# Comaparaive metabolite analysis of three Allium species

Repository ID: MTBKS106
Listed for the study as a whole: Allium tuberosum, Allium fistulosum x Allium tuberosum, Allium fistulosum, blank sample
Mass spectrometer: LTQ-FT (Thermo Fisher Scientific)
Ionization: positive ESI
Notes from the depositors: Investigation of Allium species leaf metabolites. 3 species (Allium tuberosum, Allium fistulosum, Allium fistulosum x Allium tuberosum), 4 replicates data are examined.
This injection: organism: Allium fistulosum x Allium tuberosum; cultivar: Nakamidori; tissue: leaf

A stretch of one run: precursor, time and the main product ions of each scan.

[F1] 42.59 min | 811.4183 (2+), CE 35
- 4-15%: 665.9085 / 666.5582 / 722.4141 / 723.0819 / 727.6219 / 728.5740 / 737.9036 / 793.2405 / 794.0907 / 801.7548 / 1065.3864 / 1066.5945 / 1221.5822 / 1222.6278
- 15-50%: 681.0063 / 787.8347 / 788.5988 / 1164.5275 / 1165.5540
- 50-100%: 680.0925 / 736.3890 / 737.0213

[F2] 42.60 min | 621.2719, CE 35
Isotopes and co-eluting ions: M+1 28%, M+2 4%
- 0-4%: 529.2457 / 590.2780
- 4-15%: 533.2728 / 589.2552 / 594.3150
- 15-50%: 562.2894 / 593.2933
- 50-100%: 561.2890

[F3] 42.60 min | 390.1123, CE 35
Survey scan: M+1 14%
- 4-15%: 165.1846 / 206.8659 / 218.0267 / 269.0856 / 283.1224 / 284.0441 / 317.3094 / 322.0495 / 362.2744 / 369.6501 / 371.3372 / 373.1819 / 374.8199
- 15-50%: 251.1477 / 319.3576 / 329.1352 / 348.3647 / 375.8936 / 380.7547
- 50-100%: 307.9520 / 347.1404 / 372.2669

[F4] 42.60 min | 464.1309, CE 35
- 15-50%: 192.9634 / 194.1617 / 267.1887 / 268.2383 / 324.3408 / 338.0200 / 382.7299 / 403.4049 / 407.9429 / 424.1644 / 427.6520 / 431.2090 / 436.0390 / 437.2255 / 438.8590 / 450.0858
- 50-100%: 195.0739 / 208.0966 / 209.1154 / 445.2653 / 446.2935 / 454.6909

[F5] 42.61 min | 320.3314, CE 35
- 0-4%: 261.2269 / 275.2117 / 276.9374 / 279.9568 / 289.1393 / 303.3625 / 305.1686 / 310.6642 / 316.8455
- 4-15%: 181.1457 / 213.1863 / 215.2502 / 264.9612 / 292.0164 / 293.1132 / 296.8049
- 15-50%: 279.0704 / 302.2834
- 50-100%: 214.1084

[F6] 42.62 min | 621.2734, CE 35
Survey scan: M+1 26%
- 0-4%: 529.1818 / 590.2430
- 4-15%: 533.2600 / 589.2020 / 594.2610
- 15-50%: 562.3364 / 593.3112
- 50-100%: 561.3121

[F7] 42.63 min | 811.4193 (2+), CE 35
- 4-15%: 308.2248 / 723.4949 / 727.7709 / 789.0314 / 792.8943 / 793.6223 / 801.7916 / 994.4557 / 1065.4546 / 1066.4783 / 1166.5382 / 1221.5186 / 1222.5979
- 15-50%: 666.1041 / 681.0475 / 722.6376 / 788.0709 / 1164.5566 / 1165.5840
- 50-100%: 680.0599 / 736.3619 / 737.1148

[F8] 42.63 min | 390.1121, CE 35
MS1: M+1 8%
- 15-50%: 137.0794 / 164.1638 / 269.1092 / 322.1818 / 330.1658 / 344.2525 / 346.1682 / 353.2746 / 354.3173 / 359.2155 / 361.0570 / 362.2699 / 368.2293 / 371.2118 / 373.8776 / 376.3670
- 50-100%: 307.9671 / 347.1608 / 348.1987 / 372.3594 / 375.0705 / 380.8872

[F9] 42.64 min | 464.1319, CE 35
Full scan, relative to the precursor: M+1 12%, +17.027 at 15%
- 4-15%: 196.0229 / 350.3116 / 405.1273 / 408.3016 / 448.2722 / 449.7217
- 15-50%: 194.1322 / 210.0804 / 267.1668 / 370.9961 / 377.3138 / 422.1460 / 424.1568 / 432.2736 / 437.3817 / 441.2592
- 50-100%: 195.1791 / 208.1412 / 209.0386 / 324.3125 / 445.2104 / 446.2958

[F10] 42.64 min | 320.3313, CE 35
- 0-4%: 213.1897 / 237.1021 / 248.1448 / 255.0458 / 273.9575 / 277.3203 / 280.0739 / 305.0755
- 4-15%: 181.2071 / 222.2738 / 296.9654 / 302.1882 / 303.1443
- 15-50%: 279.0056
- 50-100%: 214.1382

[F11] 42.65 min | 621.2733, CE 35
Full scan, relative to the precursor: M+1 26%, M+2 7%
- 0-4%: 529.1815
- 4-15%: 533.3315 / 589.2214 / 594.3596
- 15-50%: 562.2652 / 593.2885
- 50-100%: 561.2555

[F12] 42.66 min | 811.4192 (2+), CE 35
- 0-4%: 723.5292 / 727.7216 / 794.0453 / 994.4896 / 1166.5524
- 4-15%: 665.8190 / 666.4854 / 680.9899 / 722.6988 / 787.8804 / 788.5847 / 793.0771 / 801.6271 / 1065.5359 / 1066.4846 / 1165.4589 / 1221.5778 / 1222.5662
- 15-50%: 680.0673 / 737.4742 / 1164.5155
- 50-100%: 736.5833

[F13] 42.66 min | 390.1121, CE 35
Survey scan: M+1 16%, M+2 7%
- 4-15%: 137.0744 / 252.1773 / 279.1780 / 297.1480 / 298.3375 / 317.2912 / 330.8941 / 349.3919 / 353.1184 / 376.3247 / 386.7421
- 15-50%: 165.1314 / 283.7432 / 319.2647 / 321.8704 / 348.2416 / 371.3444 / 375.2202 / 380.8115
- 50-100%: 307.9745 / 347.1185 / 372.1703

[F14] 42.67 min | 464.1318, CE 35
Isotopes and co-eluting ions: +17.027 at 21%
- 4-15%: 189.0293 / 196.2423 / 410.1546
- 15-50%: 193.0591 / 194.1274 / 208.0648 / 210.1658 / 211.1485 / 267.0055 / 347.4059 / 382.7716 / 420.9316 / 423.0226 / 427.9513 / 439.5317 / 442.2256 / 449.3905 / 457.9635
- 50-100%: 195.0456 / 209.1391 / 445.3652 / 446.2820

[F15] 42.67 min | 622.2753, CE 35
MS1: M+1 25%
- 0-4%: 487.2538 / 529.1823 / 533.2857 / 534.2742
- 4-15%: 563.2712 / 589.2232 / 590.2670
- 15-50%: 593.3290 / 594.2772
- 50-100%: 561.3214 / 562.2657

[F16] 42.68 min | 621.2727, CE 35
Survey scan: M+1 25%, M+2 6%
- 0-4%: 529.2264 / 533.3040
- 4-15%: 589.2420 / 594.4266
- 15-50%: 562.2729 / 593.3060
- 50-100%: 561.3008

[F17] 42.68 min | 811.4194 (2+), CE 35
- 0-4%: 308.2502 / 723.6395 / 794.0074 / 1066.4941 / 1166.5698
- 4-15%: 666.0319 / 680.9998 / 722.6428 / 727.7755 / 737.5129 / 787.8837 / 788.6738 / 793.1636 / 801.9991 / 994.4758 / 1065.4614 / 1165.5757 / 1221.4847 / 1222.5403
- 15-50%: 680.0870 / 1164.5544
- 50-100%: 736.5810

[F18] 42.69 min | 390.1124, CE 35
- 4-15%: 300.1417 / 329.3179 / 360.2315 / 363.3966 / 365.0448 / 376.3073
- 15-50%: 137.1259 / 164.2008 / 165.1706 / 251.1729 / 283.9083 / 316.1738 / 322.0606 / 348.3412 / 364.1567 / 374.0659 / 380.6994 / 388.1558
- 50-100%: 307.9110 / 347.2396 / 372.2086 / 375.3015

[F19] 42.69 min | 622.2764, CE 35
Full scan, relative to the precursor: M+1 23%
- 0-4%: 529.2119 / 533.2954 / 534.3444
- 4-15%: 563.2573 / 589.2840 / 590.3105 / 594.2881
- 15-50%: 593.2783
- 50-100%: 561.2706 / 562.2520

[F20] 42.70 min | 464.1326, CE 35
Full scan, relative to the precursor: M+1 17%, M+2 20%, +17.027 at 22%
- 15-50%: 193.0305 / 194.1349 / 207.9108 / 210.0829 / 225.8057 / 239.2431 / 268.1292 / 290.2020 / 324.0486 / 324.7299 / 362.2464 / 383.2798 / 403.3144 / 410.9397 / 428.4346 / 431.9243 / 451.9115
- 50-100%: 195.0483 / 209.0892 / 267.1080 / 445.2346 / 446.2456

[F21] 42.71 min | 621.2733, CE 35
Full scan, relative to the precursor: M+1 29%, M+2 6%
- 0-4%: 529.1848 / 590.2885
- 4-15%: 533.2557 / 589.2434 / 594.3299
- 15-50%: 562.2841 / 593.3482
- 50-100%: 561.3145

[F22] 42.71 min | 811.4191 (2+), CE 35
- 0-4%: 681.4337 / 789.2289 / 792.8414 / 994.4719 / 1166.5615
- 4-15%: 665.8305 / 666.5375 / 722.7717 / 727.8026 / 793.5650 / 801.8004 / 1065.4526 / 1066.4875 / 1165.5410 / 1221.5341 / 1222.6416
- 15-50%: 679.7928 / 680.4922 / 737.5186 / 788.1441 / 1164.5454
- 50-100%: 736.5649

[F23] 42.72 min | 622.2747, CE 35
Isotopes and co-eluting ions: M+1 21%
- 0-4%: 529.3208 / 533.3277 / 534.2812 / 595.3384
- 4-15%: 563.3628 / 589.2856 / 590.2826
- 15-50%: 593.2778 / 594.2930
- 50-100%: 561.2897 / 562.2687

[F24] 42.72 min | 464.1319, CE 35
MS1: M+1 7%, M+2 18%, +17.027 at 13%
- 15-50%: 192.2394 / 193.1186 / 194.0756 / 196.0339 / 207.9198 / 210.9447 / 226.9962 / 267.0511 / 324.4028 / 326.2093 / 357.9615 / 419.2318 / 425.1733 / 434.2278 / 438.1770 / 441.0497 / 449.0559 / 454.9946
- 50-100%: 195.1217 / 209.0037 / 418.0034 / 445.7574

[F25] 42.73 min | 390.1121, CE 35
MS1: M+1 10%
- 4-15%: 282.0731 / 313.2502 / 328.9931 / 334.1251 / 344.3099 / 373.4123
- 15-50%: 137.1066 / 164.0859 / 165.0875 / 284.2713 / 309.3258 / 318.9771 / 345.2935 / 348.1852 / 371.3821 / 374.2194 / 381.1532
- 50-100%: 308.1346 / 347.1993 / 372.2720 / 375.2325 / 376.2461

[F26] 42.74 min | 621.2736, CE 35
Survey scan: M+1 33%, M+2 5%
- 0-4%: 590.3547
- 4-15%: 533.3377 / 589.2321 / 594.3112
- 15-50%: 562.2596 / 593.2921
- 50-100%: 561.2996

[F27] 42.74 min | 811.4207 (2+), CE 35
- 0-4%: 681.5673 / 723.4492 / 727.7343 / 728.5873 / 792.7974 / 994.4794 / 1066.5281
- 4-15%: 789.0655 / 793.6444 / 801.6810 / 1065.5010 / 1165.5667 / 1221.5924 / 1222.6039
- 15-50%: 666.0623 / 679.7861 / 680.4998 / 722.6368 / 737.4658 / 788.1573 / 1164.5397
- 50-100%: 736.5692

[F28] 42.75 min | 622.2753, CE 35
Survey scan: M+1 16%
- 0-4%: 563.3422
- 4-15%: 533.3342 / 589.2281 / 590.3080 / 594.3325
- 15-50%: 562.2846 / 593.3338
- 50-100%: 561.3157

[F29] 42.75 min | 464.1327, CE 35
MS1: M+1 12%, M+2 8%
- 15-50%: 193.0767 / 194.0292 / 207.1986 / 211.0263 / 212.0154 / 224.1423 / 267.0797 / 305.9037 / 325.3807 / 382.8857 / 401.3488 / 418.0677 / 436.5180 / 438.1520 / 443.0240 / 448.7334 / 454.8086
- 50-100%: 195.0456 / 208.1719 / 209.0421 / 445.2627 / 446.2626

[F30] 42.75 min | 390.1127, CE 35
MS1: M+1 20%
- 4-15%: 165.1388 / 269.1963 / 334.7964 / 360.8745 / 374.1246 / 381.4013
- 15-50%: 164.1270 / 298.0369 / 316.8064 / 321.8279 / 340.2391 / 344.2105 / 346.7368 / 347.3632 / 349.3025 / 362.0733 / 371.3592 / 375.1115
- 50-100%: 308.1196 / 348.2459 / 372.2274 / 380.7076

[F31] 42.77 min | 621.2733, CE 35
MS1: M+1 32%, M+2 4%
- 0-4%: 529.2566
- 4-15%: 533.2260 / 589.2725 / 594.3719
- 15-50%: 562.2581 / 593.2797
- 50-100%: 561.2774

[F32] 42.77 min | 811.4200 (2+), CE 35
- 0-4%: 308.2426 / 723.4576 / 727.6636 / 792.7560 / 1066.4702 / 1166.5778 / 1222.6077
- 4-15%: 666.0319 / 681.0201 / 722.6276 / 789.0344 / 793.6232 / 801.6942 / 994.4727 / 1065.5210 / 1165.5670 / 1221.6056
- 15-50%: 680.0968 / 737.5061 / 788.1236 / 1164.5745
- 50-100%: 736.5641

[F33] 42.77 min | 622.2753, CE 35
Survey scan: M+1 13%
- 0-4%: 529.1362 / 534.3430
- 4-15%: 533.3552 / 563.2540 / 589.2502 / 590.2241 / 594.3243
- 15-50%: 562.2463 / 593.3005
- 50-100%: 561.2670

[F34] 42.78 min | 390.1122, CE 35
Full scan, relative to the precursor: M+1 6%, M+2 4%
- 4-15%: 277.1935 / 283.9722 / 343.7084 / 363.1917 / 369.4444
- 15-50%: 164.0597 / 165.1374 / 251.1710 / 319.3044 / 334.1968 / 348.2626 / 359.4060 / 361.7541 / 363.9532 / 371.3788 / 372.3858 / 376.0765 / 380.7411
- 50-100%: 308.0143 / 347.2348 / 374.1418 / 375.2174

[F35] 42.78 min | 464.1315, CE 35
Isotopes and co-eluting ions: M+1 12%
- 4-15%: 195.9810 / 236.0562 / 296.7834 / 405.1967 / 423.0183 / 425.0044 / 434.2621 / 450.3284
- 15-50%: 192.9574 / 194.1064 / 208.9977 / 267.1631 / 408.1338 / 417.0338 / 421.1414 / 427.9395 / 441.2655 / 445.4194 / 447.4095 / 449.2629
- 50-100%: 195.0489 / 454.7921

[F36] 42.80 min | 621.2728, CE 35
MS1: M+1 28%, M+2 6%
- 0-4%: 487.2366 / 529.2208
- 4-15%: 533.3116 / 589.2649 / 594.3732
- 15-50%: 562.3615 / 593.2985
- 50-100%: 561.2687

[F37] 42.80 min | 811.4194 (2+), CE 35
- 0-4%: 728.1856 / 789.0391 / 994.3601 / 1166.5359
- 4-15%: 665.7618 / 666.5762 / 681.0444 / 722.4008 / 723.1674 / 793.1404 / 793.9807 / 802.1693 / 1065.4709 / 1066.4695 / 1165.5637 / 1221.5023 / 1222.6199
- 15-50%: 680.1091 / 737.4764 / 788.1437 / 1164.5266
- 50-100%: 736.5569

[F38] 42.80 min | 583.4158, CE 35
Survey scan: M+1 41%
- 0-4%: 207.0452 / 208.9926 / 364.1669 / 377.3123 / 385.2688 / 509.3455
- 4-15%: 221.1982 / 399.3240 / 425.3504 / 477.3564 / 565.4512
- 50-100%: 491.3281

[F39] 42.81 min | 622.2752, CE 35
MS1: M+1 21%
- 0-4%: 529.2221 / 534.4201
- 4-15%: 533.2797 / 563.3017 / 589.2784 / 590.3135
- 15-50%: 593.2936 / 594.2690
- 50-100%: 561.2744 / 562.2510

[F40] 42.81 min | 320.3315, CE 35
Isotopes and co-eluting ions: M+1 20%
- 4-15%: 200.1914 / 213.1511 / 222.1370 / 223.1470 / 236.9536 / 261.9749 / 263.1606 / 274.1662 / 275.1973 / 276.2942 / 280.1945 / 293.0198 / 299.7797 / 305.0866 / 306.1219 / 311.0504 / 317.0265 / 318.0023
- 15-50%: 214.2240 / 296.9260 / 302.3530
- 50-100%: 278.9730

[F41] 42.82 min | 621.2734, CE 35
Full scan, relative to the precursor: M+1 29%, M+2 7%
- 4-15%: 533.2726 / 589.2147 / 594.3454
- 15-50%: 562.2611 / 593.2979
- 50-100%: 561.2980

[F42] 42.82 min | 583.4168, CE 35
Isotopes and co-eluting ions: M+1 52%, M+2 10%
- 0-4%: 207.1986 / 209.1017 / 235.1784 / 247.0285 / 364.3555 / 375.3016 / 377.3388 / 385.3560 / 477.4247
- 4-15%: 221.1229 / 399.3101 / 425.3611 / 565.3318
- 50-100%: 491.3782

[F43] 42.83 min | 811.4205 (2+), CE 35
- 4-15%: 308.2267 / 665.7839 / 666.5281 / 723.5152 / 728.1628 / 789.1232 / 793.1542 / 793.9505 / 801.7516 / 994.4560 / 1065.4556 / 1066.5114 / 1165.5811 / 1221.5813 / 1222.6356
- 15-50%: 680.9730 / 722.6447 / 788.1847 / 1164.6091
- 50-100%: 680.0897 / 736.3765 / 737.0590

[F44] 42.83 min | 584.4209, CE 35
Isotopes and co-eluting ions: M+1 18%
- 0-4%: 207.1536 / 222.1678 / 234.9938 / 275.1390 / 375.2665 / 430.2707 / 478.4172 / 509.3826 / 547.4630
- 4-15%: 209.2084 / 364.3044 / 377.3272 / 385.3335 / 399.2412 / 425.3646 / 426.3325 / 477.3722 / 566.4258
- 15-50%: 221.1588 / 492.3440 / 565.3877
- 50-100%: 491.3345

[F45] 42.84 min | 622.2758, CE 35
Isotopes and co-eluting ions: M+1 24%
- 0-4%: 529.3204 / 533.3401 / 534.3450
- 4-15%: 563.3547 / 589.2681 / 590.2869 / 594.3151
- 15-50%: 562.3097 / 593.2857
- 50-100%: 561.3200

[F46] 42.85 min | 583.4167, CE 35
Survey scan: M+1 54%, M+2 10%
- 0-4%: 207.2390 / 249.2513 / 364.2529 / 547.3119
- 4-15%: 221.1822 / 377.3118 / 385.4573 / 399.3316 / 425.4316 / 477.4246 / 565.4399
- 50-100%: 491.3064

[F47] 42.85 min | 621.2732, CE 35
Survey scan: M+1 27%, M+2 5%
- 0-4%: 487.3878 / 529.2945 / 590.2532
- 4-15%: 533.2715 / 589.1965 / 594.3984
- 15-50%: 562.3403 / 593.3062
- 50-100%: 561.2978

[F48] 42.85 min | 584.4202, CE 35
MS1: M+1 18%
- 0-4%: 197.2291 / 203.1548 / 207.2439 / 247.2952 / 275.2341 / 287.2476 / 364.1873 / 375.2802 / 426.3535 / 430.1722 / 509.3243
- 4-15%: 209.1316 / 221.2167 / 377.3055 / 385.2395 / 399.2260 / 425.3128 / 477.3008 / 566.4986
- 15-50%: 492.3699 / 565.4506
- 50-100%: 491.3509

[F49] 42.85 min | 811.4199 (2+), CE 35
- 4-15%: 308.1876 / 680.9543 / 727.3862 / 728.1259 / 737.9003 / 789.1035 / 793.5960 / 801.6873 / 994.5186 / 1065.4493 / 1066.5049 / 1166.6040 / 1221.5383 / 1222.5358
- 15-50%: 666.1179 / 722.6530 / 788.0813 / 1164.5505 / 1165.5544
- 50-100%: 680.0919 / 736.3292 / 737.0012

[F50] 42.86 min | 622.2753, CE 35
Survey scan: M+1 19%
- 0-4%: 529.1837 / 534.3182 / 563.2793
- 4-15%: 533.3195 / 589.2212 / 590.2548 / 594.3290
- 15-50%: 593.3331
- 50-100%: 561.3090 / 562.2827

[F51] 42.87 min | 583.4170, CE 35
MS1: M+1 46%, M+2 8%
- 0-4%: 203.1905 / 207.1310 / 209.1188 / 223.2621 / 247.2330 / 364.1661 / 377.3009
- 4-15%: 221.2170 / 235.2419 / 385.3234 / 399.3626 / 425.3320 / 477.2728 / 565.3671
- 50-100%: 491.3463

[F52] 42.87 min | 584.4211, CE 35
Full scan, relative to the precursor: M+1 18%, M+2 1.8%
- 0-4%: 222.2272 / 235.1490 / 247.1886 / 287.1334 / 331.3614 / 364.2754 / 375.3786 / 400.3115 / 547.4398
- 4-15%: 207.2319 / 209.1084 / 377.3062 / 385.3613 / 399.2660 / 425.3531 / 426.3832 / 477.3348 / 566.3666
- 15-50%: 221.2304 / 492.3141 / 565.3776
- 50-100%: 491.3080

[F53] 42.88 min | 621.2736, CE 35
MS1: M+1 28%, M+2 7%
- 0-4%: 529.2283 / 590.2968
- 4-15%: 533.2977 / 589.2086 / 594.3423
- 15-50%: 562.3344 / 593.3387
- 50-100%: 561.2983

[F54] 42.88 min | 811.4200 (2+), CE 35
- 4-15%: 308.2922 / 667.0211 / 727.6804 / 737.9660 / 789.1454 / 793.1580 / 794.0213 / 801.6743 / 994.4670 / 1065.4249 / 1066.5137 / 1221.5593 / 1222.5511
- 15-50%: 666.0520 / 679.8472 / 722.6719 / 788.0448 / 1164.5916 / 1165.5535
- 50-100%: 680.5598 / 736.3318 / 736.9984

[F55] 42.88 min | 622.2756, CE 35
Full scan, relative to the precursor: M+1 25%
- 0-4%: 487.2424 / 529.2255
- 4-15%: 533.2772 / 563.3060 / 589.2670 / 590.2988
- 15-50%: 593.2827 / 594.2910
- 50-100%: 561.3000 / 562.2363

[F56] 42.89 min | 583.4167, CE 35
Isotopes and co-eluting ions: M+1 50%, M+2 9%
- 0-4%: 203.2154 / 207.2132 / 235.1680 / 357.3018 / 364.3481 / 385.2945 / 477.3081 / 547.3288
- 4-15%: 209.0609 / 221.1940 / 377.2919 / 399.3695 / 425.4032 / 565.4901
- 50-100%: 491.4114

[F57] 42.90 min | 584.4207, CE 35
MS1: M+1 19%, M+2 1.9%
- 0-4%: 175.2183 / 187.1633 / 235.2381 / 261.3118 / 275.2322 / 359.3135 / 391.3130 / 426.4097 / 478.2966 / 547.4164
- 4-15%: 209.1378 / 375.1403 / 377.2654 / 385.1804 / 399.2223 / 425.3724 / 477.2754 / 566.3709
- 15-50%: 221.0378 / 492.4488 / 565.3651
- 50-100%: 491.3607

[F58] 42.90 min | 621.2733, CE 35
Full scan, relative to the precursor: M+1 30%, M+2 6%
- 0-4%: 529.2457
- 4-15%: 533.2827 / 589.2839 / 594.2725
- 15-50%: 562.2326 / 593.2725
- 50-100%: 561.2565

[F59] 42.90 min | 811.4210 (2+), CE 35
- 0-4%: 456.3181
- 4-15%: 308.2198 / 723.5347 / 727.6965 / 788.8868 / 793.4174 / 801.6423 / 994.4434 / 1065.4659 / 1066.4644 / 1166.5411 / 1221.5645 / 1222.5583
- 15-50%: 666.0820 / 680.5012 / 722.6072 / 788.1054 / 1164.5360 / 1165.5652
- 50-100%: 679.8896 / 736.3034 / 737.0560

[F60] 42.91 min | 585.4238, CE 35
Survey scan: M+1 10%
- 4-15%: 206.9640 / 209.1891 / 222.2099 / 223.1948 / 247.1211 / 248.2008 / 374.3892 / 376.3380 / 378.3359 / 391.3868 / 427.3731 / 431.2968 / 478.2141 / 510.4488 / 548.4390 / 567.4097
- 15-50%: 221.2311 / 426.3344 / 491.4159 / 566.4559
- 50-100%: 492.3224 / 493.4375

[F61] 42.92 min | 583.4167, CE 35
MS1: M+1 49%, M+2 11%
- 0-4%: 183.1887 / 207.2548 / 209.1372 / 235.1714 / 364.2926 / 375.2980 / 477.3312 / 547.3967
- 4-15%: 221.1451 / 377.2068 / 385.3202 / 399.3085 / 425.3467 / 565.4464
- 50-100%: 491.3226

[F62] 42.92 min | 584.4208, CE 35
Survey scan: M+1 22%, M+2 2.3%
- 0-4%: 203.1229 / 222.2072 / 235.2375 / 247.2461 / 249.2838 / 443.3858 / 547.4250
- 4-15%: 207.2164 / 209.1653 / 364.2282 / 375.3333 / 377.2667 / 385.2516 / 399.2493 / 425.3309 / 426.3013 / 477.3915 / 566.3992
- 15-50%: 221.2206 / 565.4232
- 50-100%: 491.3510 / 492.3856

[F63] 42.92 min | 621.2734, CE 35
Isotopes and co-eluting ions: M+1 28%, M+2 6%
- 0-4%: 529.1804 / 590.3438
- 4-15%: 533.2916 / 589.2372 / 594.2792
- 15-50%: 562.3152 / 593.2632
- 50-100%: 561.2670
